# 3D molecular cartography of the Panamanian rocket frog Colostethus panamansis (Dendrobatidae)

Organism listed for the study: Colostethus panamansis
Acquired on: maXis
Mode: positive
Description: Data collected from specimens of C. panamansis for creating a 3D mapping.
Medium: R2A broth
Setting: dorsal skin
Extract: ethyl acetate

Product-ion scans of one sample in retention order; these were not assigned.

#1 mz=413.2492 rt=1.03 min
Low (up to 5%) | 156.1164 199.1304 288.1335 306.1495 359.2127
Mid (5 to 25%) | 198.1286 217.1451 232.1382 235.1597 377.2222 378.2232 395.2386
High (25 to 60%) | 234.1547 413.2459
Top (over 60%) | 216.1413

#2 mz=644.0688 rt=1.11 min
Mid (5 to 25%) | 106.9583 124.9340 190.9271 191.0962 192.9258 206.9029 207.0638 226.9683 232.9267 274.8975 316.9041 332.8713 410.8889 468.8799 479.2834 521.3041 641.3461 642.3317
High (25 to 60%) | 122.9339 242.9477 258.9218
Top (over 60%) | 644.0714

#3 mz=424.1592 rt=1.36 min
Mid (5 to 25%) | 128.0847 153.1188 179.1373 225.1110 244.1294 246.1590 258.1213 262.1750 370.2074 391.2550
High (25 to 60%) | 196.1328 197.1113 228.1509 230.1682 242.1413 296.1982 307.1753 339.2045 340.1908
Top (over 60%) | 199.1317 243.1261 315.1325

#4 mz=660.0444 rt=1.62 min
Mid (5 to 25%) | 190.1237 194.1492 230.1762 256.1622 274.1676 292.1852 300.1750 317.1993 561.3423 587.3171 604.3358 606.3350 621.3934 622.3515 624.3487 640.3627 643.3652
High (25 to 60%) | 623.3503 642.3681
Top (over 60%) | 189.1163 605.3381 641.3640

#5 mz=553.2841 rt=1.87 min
Mid (5 to 25%) | 136.0982 173.1219 179.1479 216.1624 220.1349 225.1570 237.1599 239.1466 257.1625 277.1577 328.2077 420.2412 437.2696 519.3315
High (25 to 60%) | 191.1305 201.1209 292.1626 425.2764 469.2701 499.2851 500.2918
Top (over 60%) | 128.0912

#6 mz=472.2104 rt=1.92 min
Mid (5 to 25%) | 130.0712 142.0723 208.0955 210.1068 214.1019 223.1799 228.1228 246.1351 305.1635 358.1679 433.2937 437.2121
High (25 to 60%) | 174.1063 226.1090 274.1373 288.1552 292.1521 306.1677 316.1534 334.1678 418.2054
Top (over 60%) | 436.2161

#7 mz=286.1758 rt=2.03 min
Low (up to 5%) | 98.0735 99.0619 130.1099 154.1171 180.1129 180.1413 181.1806 196.1356 251.1577 269.1707
Mid (5 to 25%) | 136.0997 138.1113 139.0738 155.1059 182.1325 199.1445 208.1401 210.1334 228.1456
High (25 to 60%) | 227.1412
Top (over 60%) | 181.1276 209.1252

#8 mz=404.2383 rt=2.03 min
Mid (5 to 25%) | 116.0968 141.0863 171.1032 196.1492 205.1331 208.1297 224.1441 226.1638 255.1958 308.2144 321.2152 322.2119 332.2132 350.2329 351.2344 368.2468 386.2642
High (25 to 60%) | 254.1927
Top (over 60%) | 195.1454 223.1456 225.1620 320.2170

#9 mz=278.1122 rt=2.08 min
Mid (5 to 25%) | 102.1074 110.0887 125.0918 128.0917 130.1076 145.0737 152.1279 154.0762 154.1121 161.0926 195.1106 214.1042 217.1626 232.1516 234.1723 242.1406 245.1644 260.1572
High (25 to 60%) | 198.1465 244.1584 262.1694
Top (over 60%) | 216.1598

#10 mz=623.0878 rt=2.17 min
Mid (5 to 25%) | 289.9908 332.0081 352.0169 394.0365 414.0459 416.0454 456.0620 458.0594 476.0763 479.0616 541.0995
High (25 to 60%) | 478.0710 558.1121
Top (over 60%) | 540.0979

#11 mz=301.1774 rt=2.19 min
Low (up to 5%) | 112.0697 130.1064 136.1086 138.0782 158.0924 170.1316 197.1260 225.1316 255.1419 266.1452 285.1708
Mid (5 to 25%) | 128.1099 147.0989 156.1100 169.1232 198.1548 226.1476 245.1587
High (25 to 60%) | 141.1258 155.1083 244.1717
Top (over 60%) | 127.1066

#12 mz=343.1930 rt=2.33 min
Mid (5 to 25%) | 101.0389 128.1076 130.1071 147.1022 155.1103 162.0480 169.0900 169.1223 175.1493 180.1414 196.1331 197.1316 199.1410 208.1435 251.1648 255.1754 284.1782 286.1922
High (25 to 60%) | 181.1248 189.1194 209.1266
Top (over 60%) | 127.1067

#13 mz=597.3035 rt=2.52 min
Mid (5 to 25%) | 202.1549 230.1584 248.1704 275.1850 290.1823 293.1972 357.2347 387.2253 399.2339 429.2328 441.2413 443.2515 459.2487 489.2606 525.3019 542.3413
High (25 to 60%) | 417.2322 477.2652 495.2791 507.2805 513.2866
Top (over 60%) | 447.2506

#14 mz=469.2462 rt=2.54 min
Mid (5 to 25%) | 202.1427 223.1792 225.1594 307.2051 323.2137 331.2368 339.2115 353.2231 367.2141 397.2278 451.2530 451.2937
High (25 to 60%) | 164.1331 176.1356 198.1433 243.1739 289.1851 386.2278 415.2427 433.2918
Top (over 60%) | 216.1595 385.2217

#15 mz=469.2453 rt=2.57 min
Mid (5 to 25%) | 130.1082 174.1231 192.1340 220.1331 223.1762 225.1593 228.1602 243.1733 319.2133 323.2204 325.2263 351.2171 369.2286 386.2258 397.2270 415.2338 415.2715
High (25 to 60%) | 164.1322 176.1366 216.1584 433.2920
Top (over 60%) | 385.2227

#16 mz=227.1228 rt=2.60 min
Mid (5 to 25%) | 110.0828 114.1224 125.0525 131.9477 134.0733 136.0954 139.0704 151.0750 151.1202 164.0926 165.1078 166.9705 167.1059 169.0911 170.1255 180.1168 184.9662 184.9850 198.1169 213.1452
High (25 to 60%) | 211.1033
Top (over 60%) | 141.0886

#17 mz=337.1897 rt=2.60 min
Mid (5 to 25%) | 110.0906 126.0871 130.1054 154.0723 154.1069 156.1196 159.1024 171.0986 175.1461 188.1259 189.1261 202.1053 229.1600 230.1699 265.1614 283.1741 302.1739
High (25 to 60%) | 150.1155 198.1456 254.1587
Top (over 60%) | 216.1563 253.1598

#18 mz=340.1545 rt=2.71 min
Mid (5 to 25%) | 114.0743 127.0594 130.0697 132.0872 161.0931 172.0869 178.1006 188.1218 194.1141 227.1417 245.1701 257.1299 258.1386
High (25 to 60%) | 144.0902 147.1021 190.1017 210.1113 276.1505 304.1531 322.1655
Top (over 60%) | 244.1693 256.1235

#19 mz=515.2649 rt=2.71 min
Mid (5 to 25%) | 95.0730 112.0941 150.0844 154.0730 159.1019 183.1424 185.1223 187.0965 205.1177 225.1626 278.2062 317.1537 351.1936 365.1978 413.1837 456.2499 470.2865
High (25 to 60%) | 155.0714 172.1038 294.1656 311.1970
Top (over 60%) | 386.2417

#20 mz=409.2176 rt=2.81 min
Mid (5 to 25%) | 102.0702 128.0926 130.0698 148.0863 154.1115 164.1051 181.1292 198.1445 216.1227 225.1553 247.1665 324.2020 324.2486 326.1964 355.2100 371.2038 373.2259 392.2266
High (25 to 60%) | 150.1153 182.1470
Top (over 60%) | 216.1565 325.1904

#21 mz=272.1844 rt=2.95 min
Low (up to 5%) | 110.0844 120.0985 142.0917 170.0932
Mid (5 to 25%) | 141.0869 165.1265 169.1580 183.1427 210.1561 212.1462 270.2037
Top (over 60%) | 211.1423

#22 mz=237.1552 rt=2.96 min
Low (up to 5%) | 112.1050 114.0607 117.0345 122.0815 126.0601 166.1803 176.1484 190.9926 191.1583 192.1428 208.9947 235.1492
Mid (5 to 25%) | 95.0757 111.0922 164.1431 165.1453 166.0855 209.1810 219.1561
Top (over 60%) | 110.0881

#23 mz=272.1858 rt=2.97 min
Low (up to 5%) | 100.1057 102.0643 136.0924 141.0615 165.0978 171.1093 175.1350 199.1290 229.0519 256.1620
Mid (5 to 25%) | 141.0889 165.1288 166.1361 170.1570 183.1411 184.1384 197.1651 210.1551 212.1469 270.2001
High (25 to 60%) | 169.1595
Top (over 60%) | 211.1419

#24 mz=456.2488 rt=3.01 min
Mid (5 to 25%) | 109.0448 112.1018 127.1076 143.1031 150.0813 167.1035 170.1460 171.1063 190.1221 197.1285 207.1471 209.1245 225.1635 255.1546 287.1909 317.2137 323.1751 370.1853 382.2287 454.2807
High (25 to 60%) | 286.1859
Top (over 60%) | 189.1168

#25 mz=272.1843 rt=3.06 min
Mid (5 to 25%) | 110.0804 112.1037 114.0705 116.0880 129.1220 141.0914 142.1010 148.1119 158.0948 175.1271 183.1433 195.0909 206.9172 209.1608 212.1323 225.1636 227.1791 240.1753 259.0180
High (25 to 60%) | 169.1646 211.1384
Top (over 60%) | 144.0889

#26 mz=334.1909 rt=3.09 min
Mid (5 to 25%) | 129.1240 130.0734 137.0411 148.0842 149.0914 150.0853 165.1225 172.9647 173.1595 187.1374 207.1438 214.9844 216.1552 217.1141 219.1338 225.1780 230.1971 231.1419 233.0032 238.1404 259.1801
Top (over 60%) | 159.1372

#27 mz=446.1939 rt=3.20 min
Low (up to 5%) | 112.1094 129.1273 183.1172 185.0810 226.1245 248.1287 308.1966 346.0891
Mid (5 to 25%) | 134.0548 135.0573 164.0839 199.1012 230.0990 260.1239 278.1328 296.1420 315.1631 444.2958
High (25 to 60%) | 176.0832 194.0988 314.1626
Top (over 60%) | 152.0800

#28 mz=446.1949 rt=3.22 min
Low (up to 5%) | 102.0673 112.0720 171.1025 195.0973 210.1890 218.1005 232.1248 246.1751 318.1783 346.1074 444.2975
Mid (5 to 25%) | 153.0822 164.0858 176.0819 230.1071 260.1195 278.1287 296.1445 315.1665
High (25 to 60%) | 194.0977 314.1605
Top (over 60%) | 152.0808

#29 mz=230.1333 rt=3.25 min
Mid (5 to 25%) | 98.1155 102.0719 114.0846 115.0860 116.0862 125.0523 142.0934 143.0663 144.0978 150.1003 153.0519 182.1162 184.0476 184.9813 185.0630 185.1401 195.0702 211.1084 228.0669
High (25 to 60%) | 200.1366
Top (over 60%) | 141.0855 184.1368

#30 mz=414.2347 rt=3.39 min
Mid (5 to 25%) | 127.1045 141.1241 143.1052 143.1347 147.1004 169.1248 190.1232 195.1098 198.1561 206.0910 211.1422 226.1567 227.1326 245.1690 268.1736 286.1849 301.2025 330.2283
High (25 to 60%) | 155.1080 171.1032 189.1198
Top (over 60%) | 244.1684
